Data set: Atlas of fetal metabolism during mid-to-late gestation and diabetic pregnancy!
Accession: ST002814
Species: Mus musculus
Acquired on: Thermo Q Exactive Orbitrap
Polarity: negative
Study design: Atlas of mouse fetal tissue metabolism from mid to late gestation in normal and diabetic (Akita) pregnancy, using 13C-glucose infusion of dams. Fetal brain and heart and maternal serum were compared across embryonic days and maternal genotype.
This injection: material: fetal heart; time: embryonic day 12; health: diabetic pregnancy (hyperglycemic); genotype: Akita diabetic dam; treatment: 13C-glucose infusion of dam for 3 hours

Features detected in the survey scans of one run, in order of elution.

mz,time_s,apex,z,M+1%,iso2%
938.231,307,5.7e4,-,-,-
137.034,307,5.6e4,-,-,-
182.930,307,3.7e4,-,-,-
224.037,307,3.1e4,-,-,-
222.022,307,2.8e4,-,-,-
79.965,307,2.2e4,-,-,-
77.013,307,2.2e4,-,-,-
116.049,307,2.0e4,-,-,-
114.957,307,1.7e4,-,-,-
162.018,307,1.6e4,-,-,-
199.110,310,2.2e5,-,-,-
325.035,310,2.1e5,-,-,-
716.205,310,1.8e5,1,26,-
399.046,310,1.3e5,-,-,-
434.159,310,1.2e5,1,27,-
632.171,310,1.0e5,1,38,-
323.020,310,7.0e4,-,-,-
399.124,310,5.9e4,-,-,-
102.018,310,5.3e4,-,-,-
199.260,310,4.2e4,-,-,-
204.029,310,4.2e4,-,-,-
519.039,310,3.4e4,-,-,-
330.999,310,3.0e4,-,-,-
166.021,310,2.1e4,-,-,-
86.023,310,1.9e4,-,-,-
697.289,310,1.7e4,-,-,-
821.152,314,2.4e5,1,24,-
78.957,314,1.5e5,-,-,-
99.771,314,1.1e5,-,-,-
477.058,314,1.1e5,-,-,-
607.112,314,1.0e5,-,-,-
810.213,314,1.0e5,1,29,-
399.293,314,9.9e4,-,-,-
182.954,314,9.3e4,-,-,-
259.129,314,6.1e4,-,-,-
459.048,314,6.1e4,-,-,-
202.531,314,4.9e4,-,-,-
136.039,314,4.5e4,-,-,-
293.113,314,4.3e4,-,-,-
634.203,314,3.9e4,-,-,-
210.079,314,3.2e4,-,-,-
224.082,314,2.9e4,-,-,-
859.105,314,2.7e4,-,-,-
91.242,314,2.4e4,-,-,-
606.115,314,2.3e4,-,-,-
151.015,314,2.3e4,-,-,-
399.995,314,2.2e4,-,-,-
217.107,314,2.2e4,-,-,-
659.062,314,1.6e4,-,-,-
203.029,317,1.5e5,-,-,-
199.059,317,1.2e5,-,-,-
832.196,317,1.1e5,-,-,-
225.033,317,1.1e5,-,-,-
198.959,317,1.1e5,-,-,-
199.079,317,1.0e5,-,-,-
406.071,317,9.8e4,-,-,-
254.571,317,9.6e4,-,-,-
637.081,317,8.8e4,-,-,-
510.149,317,8.2e4,1,22,-
399.133,317,7.8e4,-,-,-
497.058,317,6.3e4,-,-,-
425.077,317,5.5e4,-,-,-
132.101,317,5.0e4,-,-,-
837.120,317,4.7e4,-,-,-
629.093,317,3.9e4,-,-,-
317.017,317,3.7e4,-,-,-
404.166,317,3.3e4,-,-,-
829.137,317,2.4e4,-,-,-
199.013,320,1.5e5,-,-,-
485.280,320,1.2e5,1,32,-
843.134,320,1.1e5,1,21,-
122.974,320,8.0e4,-,-,-
191.009,320,6.4e4,-,-,-
398.875,320,5.6e4,-,-,-
191.026,320,4.2e4,-,-,-
129.033,320,3.1e4,-,-,-
125.023,320,1.4e4,-,-,-
199.050,323,2.1e5,-,-,-
298.962,323,1.3e5,-,-,-
99.007,323,1.1e5,-,-,-
297.014,323,8.0e4,-,-,-
173.055,323,5.9e4,-,-,-
146.081,323,5.0e4,-,-,-
437.037,323,4.0e4,-,-,-
280.068,323,3.7e4,-,-,-
182.979,323,3.1e4,-,-,-
99.006,323,1.9e4,-,-,-
296.259,323,1.7e4,-,-,-
199.108,326,1.6e5,-,-,-
643.090,326,1.1e5,-,-,-
182.935,326,1.0e5,-,-,-
187.060,326,9.9e4,-,-,-
182.988,326,8.7e4,-,-,-
190.989,326,7.3e4,-,-,-
182.897,326,6.1e4,-,-,-
221.080,326,5.6e4,-,-,-
190.948,326,4.6e4,-,-,-
391.031,326,4.5e4,-,-,-
503.055,326,3.9e4,-,-,-
182.946,326,3.5e4,-,-,-
